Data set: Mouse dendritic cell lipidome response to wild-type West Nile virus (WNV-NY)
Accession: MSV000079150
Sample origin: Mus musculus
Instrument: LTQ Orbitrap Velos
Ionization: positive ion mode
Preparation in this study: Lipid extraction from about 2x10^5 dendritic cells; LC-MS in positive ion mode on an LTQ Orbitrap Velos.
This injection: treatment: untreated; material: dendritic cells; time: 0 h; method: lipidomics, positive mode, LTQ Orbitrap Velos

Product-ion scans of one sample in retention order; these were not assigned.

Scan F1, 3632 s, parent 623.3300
(417.1729, 100)
(361.0950, 16)
(567.3043, 7)
(417.8764, 4)
(566.2176, 2)
(387.1635, 2)
(434.1993, 2)
(511.2690, 2)
(353.2397, 2)
(510.2521, 2)

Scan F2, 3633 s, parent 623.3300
(417.1797, 100)
(361.1117, 16)
(567.2954, 7)
(566.3312, 2)
(387.1539, 2)
(418.0151, 2)
(434.2092, 2)
(511.2324, 2)
(353.2334, 2)
(510.2338, 2)

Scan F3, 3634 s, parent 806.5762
(183.9756, 100)
(588.3549, 24)
(370.1654, 12)
(788.6400, 3)
(787.6425, 3)
(665.6951, 3)
(589.4461, 3)
(789.7804, 2)
(390.2462, 2)
(750.6377, 1)

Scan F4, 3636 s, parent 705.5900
(184.0753, 100)
(185.0789, 24)
(186.0797, 10)
(125.0012, 1)
(104.1082, 1)

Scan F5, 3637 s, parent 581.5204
(509.4713, 100)
(563.5024, 42)
(491.4688, 14)
(437.4084, 11)
(525.1923, 10)
(510.2299, 3)
(564.3448, 2)
(455.3787, 1)

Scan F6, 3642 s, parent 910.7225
(650.7030, 100)
(892.7418, 78)
(893.5999, 76)
(750.3687, 75)
(311.3381, 55)
(854.5345, 53)
(751.4440, 42)
(875.0228, 40)
(409.2781, 23)
(334.1530, 22)

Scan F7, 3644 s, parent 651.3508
(322.0173, 100)
(95.0866, 84)
(109.1023, 61)
(97.1022, 39)
(123.1181, 37)
(111.1181, 25)
(137.1341, 17)
(295.3024, 12)
(125.1336, 12)
(151.1494, 9)

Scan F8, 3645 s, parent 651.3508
(634.1443, 100)
(295.2451, 74)
(321.9822, 42)
(277.2195, 9)
(632.9163, 8)
(579.6693, 7)
(595.3628, 5)
(634.8233, 3)
(632.1432, 2)
(593.5365, 2)

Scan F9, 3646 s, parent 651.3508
(634.3511, 100)
(295.2285, 90)
(321.9648, 56)
(633.7063, 50)
(277.2302, 14)
(632.6815, 12)
(579.6094, 8)
(595.4229, 6)
(341.3330, 2)
(561.4906, 2)

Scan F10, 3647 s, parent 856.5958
(183.9995, 100)
(821.6078, 19)
(839.6779, 13)
(800.5537, 10)
(838.7896, 10)
(837.8746, 6)
(791.4507, 5)
(638.4551, 4)
(528.3056, 4)
(219.1593, 4)

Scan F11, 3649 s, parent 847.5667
(829.7834, 100)
(637.4147, 64)
(791.5498, 49)
(830.8221, 31)
(792.6351, 31)
(636.7321, 29)
(828.8390, 22)
(640.8502, 20)
(813.0331, 16)
(612.4744, 15)

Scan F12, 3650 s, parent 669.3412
(652.4005, 100)
(295.2020, 74)
(651.6711, 44)
(340.0020, 29)
(255.2897, 16)
(650.6241, 14)
(624.4113, 11)
(639.3716, 7)
(311.2308, 6)
(613.3215, 6)
